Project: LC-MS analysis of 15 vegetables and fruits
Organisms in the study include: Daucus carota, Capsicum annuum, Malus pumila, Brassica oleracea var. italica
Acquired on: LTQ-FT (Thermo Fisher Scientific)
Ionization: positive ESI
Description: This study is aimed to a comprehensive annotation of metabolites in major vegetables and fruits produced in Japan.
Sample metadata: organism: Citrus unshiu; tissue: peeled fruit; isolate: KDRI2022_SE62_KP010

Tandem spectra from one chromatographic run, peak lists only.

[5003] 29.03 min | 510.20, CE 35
large: [160.03 / 165.95 / 191.07]
medium: [251.16 / 346.38 / 492.27]
small: [147.94 / 176.98 / 249.07 / 296.23 / 314.28 / 320.19 / 328.47 / 345.20 / 377.13 / 381.24 / 387.98 / 424.06 / 458.79 / 472.37 / 480.27 / 480.90 / 483.86 / 487.40 / 491.22 / 493.31 / 500.70 / 501.62]

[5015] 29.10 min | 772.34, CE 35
large: [265.18 / 426.70]
medium: [247.04 / 409.27 / 606.84 / 609.67 / 643.23]
small: [229.18 / 264.00 / 325.13 / 328.14 / 372.81 / 408.64 / 427.72 / 444.89 / 547.95 / 567.34 / 568.18 / 571.08 / 585.38 / 588.90 / 591.21 / 608.20 / 639.27 / 641.46 / 642.56 / 691.45 / 754.14]

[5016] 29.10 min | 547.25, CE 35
large: [220.07 / 382.01]
medium: [381.41 / 528.31 / 529.33]
small: [165.92 / 184.07 / 201.95 / 252.01 / 300.59 / 383.41 / 384.27 / 385.26 / 400.39 / 414.06 / 428.48 / 431.27 / 432.27 / 441.43 / 448.34 / 454.91 / 472.35 / 502.08 / 503.06 / 503.72 / 530.23 / 537.72 / 538.71]

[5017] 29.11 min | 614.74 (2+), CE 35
large: [453.24]
medium: [597.38]
small: [190.36 / 191.05 / 295.14 / 320.29 / 452.08 / 482.02 / 499.20 / 500.26 / 518.36 / 536.23 / 554.40 / 561.32 / 566.38 / 572.36 / 579.40 / 596.19 / 605.73]

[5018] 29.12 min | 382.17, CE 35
large: [220.04]
medium: [363.28 / 364.29 / 373.10 / 373.94]
small: [147.03 / 202.07 / 203.02 / 248.91 / 263.12 / 277.10 / 285.08 / 299.99 / 324.46 / 332.61 / 336.81 / 344.25 / 346.36 / 354.39 / 365.44 / 367.23 / 368.54 / 370.03 / 370.67]

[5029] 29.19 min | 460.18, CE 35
large: [165.96]
medium: [313.29 / 442.34]
small: [147.92 / 175.15 / 186.07 / 234.21 / 242.18 / 247.21 / 260.15 / 286.03 / 330.96 / 356.36 / 402.54 / 415.40 / 425.12 / 443.40 / 451.03]

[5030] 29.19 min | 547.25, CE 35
large: [220.06 / 381.95]
medium: [529.30]
small: [184.10 / 202.09 / 269.19 / 414.31 / 415.23 / 440.10 / 440.96 / 442.26 / 466.63 / 502.35 / 503.43 / 528.03 / 530.41 / 539.07]

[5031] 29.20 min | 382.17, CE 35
large: [220.04]
medium: [364.27]
small: [146.97 / 166.03 / 201.97 / 249.19 / 250.14 / 263.15 / 288.04 / 346.25 / 363.34 / 371.08 / 372.57 / 373.29 / 373.91 / 375.71]

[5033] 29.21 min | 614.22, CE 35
large: [287.00 / 295.20 / 596.36 / 602.51]
medium: [317.21 / 320.16 / 322.37 / 343.13 / 356.31 / 384.39 / 403.91 / 414.26 / 415.18 / 432.18 / 462.35 / 465.13 / 482.48 / 485.34 / 497.35 / 539.80 / 546.85 / 557.36 / 564.94 / 578.35 / 588.13 / 590.43 / 595.41 / 597.37]

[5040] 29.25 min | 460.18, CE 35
large: [165.96]
medium: [313.25]
small: [442.41]

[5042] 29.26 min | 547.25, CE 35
large: [220.10 / 381.94]
medium: [529.32]
small: [202.02 / 400.30 / 402.19 / 415.14 / 441.46 / 442.33 / 457.42 / 461.57 / 472.30 / 484.05 / 502.93 / 503.65 / 511.26 / 528.40 / 530.25 / 537.57]

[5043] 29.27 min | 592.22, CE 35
large: [165.99 / 407.28 / 547.35 / 574.28]
medium: [231.01 / 248.73 / 268.13 / 279.39 / 319.25 / 336.97 / 380.95 / 389.29 / 390.20 / 391.20 / 408.44 / 409.20 / 412.05 / 426.70 / 430.32 / 459.41 / 460.23 / 505.41 / 538.23 / 546.22 / 548.39 / 555.89 / 573.56 / 582.43]

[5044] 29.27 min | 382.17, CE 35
large: [220.11 / 364.27]
medium: [202.13 / 249.06 / 317.72 / 336.07 / 343.98 / 346.19 / 363.49 / 373.10 / 373.83]
small: [128.93 / 147.05 / 166.10 / 222.30 / 234.80 / 268.27 / 277.43 / 299.34 / 308.15 / 321.90 / 330.23 / 333.57 / 338.56 / 350.39 / 365.37 / 366.12 / 370.62]

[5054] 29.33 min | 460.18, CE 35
large: [165.97]
small: [313.21]

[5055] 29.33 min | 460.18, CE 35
large: [165.98 / 167.07]
medium: [313.19 / 314.24 / 442.26 / 443.25]
small: [147.18 / 175.02 / 207.07 / 231.10 / 249.12 / 286.09 / 298.22 / 331.21 / 332.17 / 360.98 / 385.72 / 399.32 / 417.37 / 425.33 / 431.91 / 451.69 / 452.66]

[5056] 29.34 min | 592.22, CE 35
large: [165.94 / 407.27]
medium: [231.05 / 248.90 / 298.04 / 381.01 / 427.02 / 460.06 / 505.41 / 547.40 / 548.42 / 573.27 / 574.41 / 582.63]
small: [233.23 / 261.10 / 294.96 / 309.32 / 342.27 / 345.13 / 408.12 / 409.37 / 430.33 / 445.15 / 502.25 / 504.76 / 506.24 / 546.00]

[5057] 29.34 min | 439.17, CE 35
large: [159.95 / 191.11 / 364.15 / 395.18]
medium: [148.06 / 190.24 / 202.03 / 238.05 / 256.15 / 334.26 / 352.11 / 353.26 / 396.16 / 408.16]
small: [132.06 / 172.07 / 184.13 / 214.19 / 226.05 / 281.21 / 310.24 / 316.10 / 360.27 / 363.54 / 372.16 / 377.50 / 378.24 / 420.96]

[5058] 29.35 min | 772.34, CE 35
large: [265.09]
medium: [247.03 / 266.13 / 409.12 / 426.76 / 444.67 / 643.24]
small: [229.15 / 410.40 / 425.78 / 428.01 / 568.07 / 569.11 / 570.86 / 588.95 / 610.09 / 611.16 / 644.16 / 657.06 / 681.75 / 698.22 / 706.14 / 755.52]

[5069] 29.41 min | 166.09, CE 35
large: [119.89]
small: [148.91]

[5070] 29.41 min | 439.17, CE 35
large: [160.04 / 191.04 / 364.27 / 395.20]
medium: [147.93 / 190.07 / 237.98 / 256.14 / 352.29 / 353.22 / 396.25 / 408.26]
small: [131.99 / 171.97 / 184.05 / 202.20 / 214.01 / 226.07 / 250.09 / 268.14 / 316.23 / 334.13 / 346.30 / 359.27 / 360.15 / 372.04 / 378.15 / 390.27]

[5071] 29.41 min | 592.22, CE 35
large: [165.94 / 407.23 / 573.41]
medium: [248.98 / 261.09 / 297.70 / 342.48 / 345.09 / 380.87 / 389.15 / 408.17 / 408.98 / 426.61 / 427.30 / 444.23 / 445.30 / 459.55 / 460.33 / 505.30 / 547.34 / 548.30 / 556.31 / 574.53 / 582.93 / 585.42]
small: [336.95 / 430.05 / 545.85]

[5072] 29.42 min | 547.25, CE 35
large: [166.02 / 220.11 / 382.08 / 383.02 / 530.20]
medium: [221.14 / 381.47 / 385.17 / 386.22 / 401.18 / 414.26 / 443.32 / 472.45 / 529.25 / 531.43 / 538.54 / 539.38]
small: [253.21 / 309.44 / 387.12 / 415.38 / 419.42 / 432.34 / 454.36 / 480.21 / 481.10 / 512.08 / 540.47]

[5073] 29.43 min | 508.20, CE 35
large: [165.96]
medium: [328.12 / 346.27 / 389.30 / 424.27 / 441.77 / 473.20 / 490.34 / 491.26 / 498.92]
small: [221.11 / 256.08 / 271.25 / 279.29 / 310.19 / 317.09 / 325.11 / 327.36 / 343.14 / 361.36 / 362.19 / 376.38 / 404.28 / 450.27 / 451.32 / 456.45 / 472.04 / 477.27]

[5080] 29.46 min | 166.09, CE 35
large: [119.90]
small: [148.98]

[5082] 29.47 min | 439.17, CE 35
large: [159.97 / 191.07 / 364.16 / 395.21]
medium: [148.00 / 190.03 / 238.11 / 256.03 / 334.24 / 352.17 / 353.20 / 396.13]
small: [132.03 / 143.13 / 172.03 / 184.10 / 202.14 / 214.15 / 268.03 / 316.22 / 346.16 / 360.34 / 372.33 / 377.31 / 378.30 / 390.30 / 408.14 / 421.19]

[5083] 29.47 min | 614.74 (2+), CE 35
large: [597.37]
medium: [267.97 / 282.26 / 295.17 / 320.20 / 433.37 / 444.28 / 449.25 / 453.44 / 468.14 / 499.53 / 510.23 / 517.98 / 528.51 / 530.36 / 536.24 / 543.31 / 554.34 / 555.39 / 561.26 / 566.29 / 569.98 / 571.41 / 579.16 / 581.62 / 596.17 / 605.65 / 703.30]

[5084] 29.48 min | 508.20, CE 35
large: [165.97]
medium: [345.26 / 346.10 / 424.32 / 490.33 / 491.51 / 499.15]
small: [155.86 / 231.91 / 249.17 / 279.00 / 290.35 / 314.19 / 328.06 / 361.40 / 362.26 / 387.41 / 389.36 / 391.11 / 405.51 / 423.48 / 447.29 / 463.31 / 465.67 / 472.37 / 473.54 / 474.37 / 489.59]

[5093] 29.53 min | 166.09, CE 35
large: [119.92]
small: [148.97]

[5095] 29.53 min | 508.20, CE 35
large: [165.99 / 490.26]
medium: [328.24 / 345.25 / 346.17 / 362.09]
small: [249.21 / 259.06 / 262.16 / 305.39 / 316.98 / 361.42 / 379.31 / 397.84 / 404.23 / 424.16 / 433.61 / 434.65 / 451.94 / 453.02 / 454.26 / 464.49 / 472.44 / 473.30 / 480.96 / 491.41 / 498.61 / 500.03]

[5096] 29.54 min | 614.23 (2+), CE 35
large: [295.19 / 316.28 / 357.02 / 376.24 / 400.82 / 449.19 / 481.48 / 498.92 / 517.67 / 528.11 / 554.80 / 567.89 / 570.10 / 596.38 / 597.47 / 601.56 / 606.01 / 606.62 / 725.36 / 733.72 / 734.83 / 747.98 / 843.26]
medium: [355.08 / 416.73 / 488.04 / 531.03 / 786.11]

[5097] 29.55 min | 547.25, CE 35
large: [220.15 / 381.94 / 383.06 / 529.55 / 530.43]
medium: [166.10 / 221.19 / 252.12 / 328.07 / 329.15 / 385.10 / 400.10 / 401.16 / 414.34 / 415.23 / 419.32 / 424.40 / 442.48 / 443.32 / 473.14 / 476.53 / 487.87 / 490.89 / 503.24 / 512.42 / 531.22 / 536.14 / 539.42]

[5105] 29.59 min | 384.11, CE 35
large: [252.07]

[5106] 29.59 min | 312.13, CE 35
large: [276.85]
medium: [181.97 / 230.97 / 249.09]
small: [104.90 / 126.90 / 164.98 / 180.06 / 183.00 / 248.43 / 258.95 / 266.02 / 294.17]

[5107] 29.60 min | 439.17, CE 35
large: [159.97 / 191.05 / 365.25 / 395.24 / 396.22]
medium: [147.95 / 161.06 / 190.03 / 192.09 / 335.26 / 353.17 / 354.23 / 364.15 / 397.22 / 422.18]
small: [149.04 / 202.02 / 203.09 / 215.11 / 256.12 / 257.15 / 317.13 / 352.16 / 360.21 / 373.15 / 378.16 / 379.25 / 409.17]

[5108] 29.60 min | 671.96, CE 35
large: [499.86 / 510.30 / 539.02 / 654.30]
medium: [317.39 / 324.83 / 357.23 / 359.20 / 377.21 / 382.13 / 418.36 / 437.90 / 438.63 / 473.21 / 488.10 / 496.52 / 506.17 / 525.39 / 540.35 / 550.90 / 556.55 / 557.27 / 569.48 / 573.83 / 606.44 / 610.16 / 653.10 / 655.33]

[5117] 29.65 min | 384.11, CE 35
large: [252.04]

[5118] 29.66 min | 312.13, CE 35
large: [276.83]
medium: [230.99 / 249.05]
small: [104.88 / 126.85 / 164.97 / 180.02 / 182.00 / 183.03 / 248.36 / 258.98 / 266.08 / 294.14]

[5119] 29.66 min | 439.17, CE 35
large: [159.95 / 161.03 / 191.01 / 192.09 / 365.14 / 396.21]
medium: [148.01 / 353.18 / 354.21 / 364.16 / 379.19 / 395.30 / 397.20 / 422.27]
small: [149.00 / 185.06 / 190.09 / 202.14 / 203.08 / 215.08 / 238.14 / 257.04 / 317.16 / 335.25 / 352.31 / 361.17 / 409.26 / 428.03]

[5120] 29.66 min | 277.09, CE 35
large: [230.92 / 235.28 / 259.08]
medium: [147.94 / 179.10 / 188.97 / 203.15 / 218.36 / 232.08 / 234.61 / 237.14 / 241.08 / 249.12 / 255.60 / 259.86 / 261.46 / 265.06 / 267.94 / 271.07]
small: [119.97 / 127.04 / 167.18 / 176.86 / 186.61 / 201.08 / 217.07 / 229.12 / 233.15]

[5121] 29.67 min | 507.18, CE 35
large: [345.20]
medium: [262.13 / 298.17 / 327.10 / 349.26 / 404.63 / 433.10 / 472.43 / 489.33 / 490.40 / 497.82 / 498.61]
small: [169.15 / 226.15 / 246.19 / 279.23 / 296.13 / 299.28 / 326.25 / 337.22 / 349.97 / 360.38 / 414.24 / 419.76 / 430.97 / 473.43 / 488.65 / 493.90]

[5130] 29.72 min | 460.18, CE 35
large: [166.05]
medium: [442.33]
small: [199.99 / 230.23 / 247.85 / 258.19 / 297.05 / 298.18 / 313.21 / 328.19 / 345.37 / 352.19 / 370.99 / 385.29 / 389.68 / 397.22 / 415.19 / 425.28 / 441.65 / 443.38 / 447.80 / 451.91]

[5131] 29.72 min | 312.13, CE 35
large: [276.83]
medium: [181.97 / 182.99 / 230.91 / 249.07 / 259.06]
small: [104.81 / 126.96 / 135.95 / 164.98 / 166.00 / 180.02 / 248.45 / 266.08 / 294.16]

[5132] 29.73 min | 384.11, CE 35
large: [252.05]

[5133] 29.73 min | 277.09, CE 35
large: [235.06 / 259.14]
medium: [126.81 / 186.99 / 217.20 / 230.95 / 233.22 / 237.17 / 241.06 / 249.17 / 255.47 / 258.30 / 260.10 / 267.60 / 268.47 / 271.13]
small: [128.98 / 129.94 / 147.87 / 160.85 / 165.13 / 179.11 / 193.23 / 213.79 / 220.62 / 232.23 / 263.12 / 265.00]

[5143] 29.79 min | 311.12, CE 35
large: [181.97]
medium: [136.07 / 164.95 / 294.09]
small: [248.13 / 293.12 / 302.02]

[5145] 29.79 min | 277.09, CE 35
large: [235.22 / 259.09]
medium: [176.99 / 186.66 / 217.08 / 218.95 / 220.62 / 231.05 / 241.12 / 245.67 / 248.90 / 260.12 / 261.48 / 262.41 / 267.96 / 270.94]
small: [130.98 / 132.03 / 171.10 / 183.20 / 184.98 / 193.01 / 199.01 / 215.15 / 221.24 / 237.02 / 253.67 / 264.96]

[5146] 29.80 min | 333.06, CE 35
large: [213.06 / 314.14 / 315.18]
medium: [129.05 / 185.07 / 202.13 / 211.01 / 214.10 / 242.97 / 244.18 / 276.12 / 286.11 / 287.23 / 288.17 / 289.21 / 297.22 / 303.17 / 316.17 / 320.41 / 321.63 / 323.67 / 324.50]
small: [225.09 / 229.11 / 255.01 / 305.30 / 312.02 / 317.29]

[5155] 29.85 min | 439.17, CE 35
large: [159.95 / 191.02 / 364.20 / 395.24]
medium: [148.02 / 190.06 / 202.03 / 334.21 / 352.24 / 353.20 / 396.21]
small: [132.14 / 172.05 / 184.01 / 187.10 / 214.10 / 226.26 / 238.09 / 256.07 / 268.09 / 316.05 / 360.11 / 372.26 / 377.46 / 378.11 / 390.27 / 408.16 / 421.06]

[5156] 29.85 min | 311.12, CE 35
large: [182.00]
medium: [135.94 / 165.04 / 294.20]
small: [147.06 / 248.17 / 293.19 / 301.82]

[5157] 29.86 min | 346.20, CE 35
large: [213.01]
medium: [185.06]
small: [184.19 / 328.09 / 336.50 / 337.58]

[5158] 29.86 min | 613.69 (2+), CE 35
large: [400.35 / 499.37 / 570.66 / 594.23 / 595.27 / 596.31 / 602.42]
medium: [226.47 / 316.16 / 325.63 / 348.34 / 369.36 / 432.41 / 433.06 / 442.73 / 448.04 / 524.45 / 528.32 / 541.62 / 542.75 / 554.74 / 592.54 / 597.47 / 605.31 / 606.11 / 702.71 / 799.42 / 843.52]
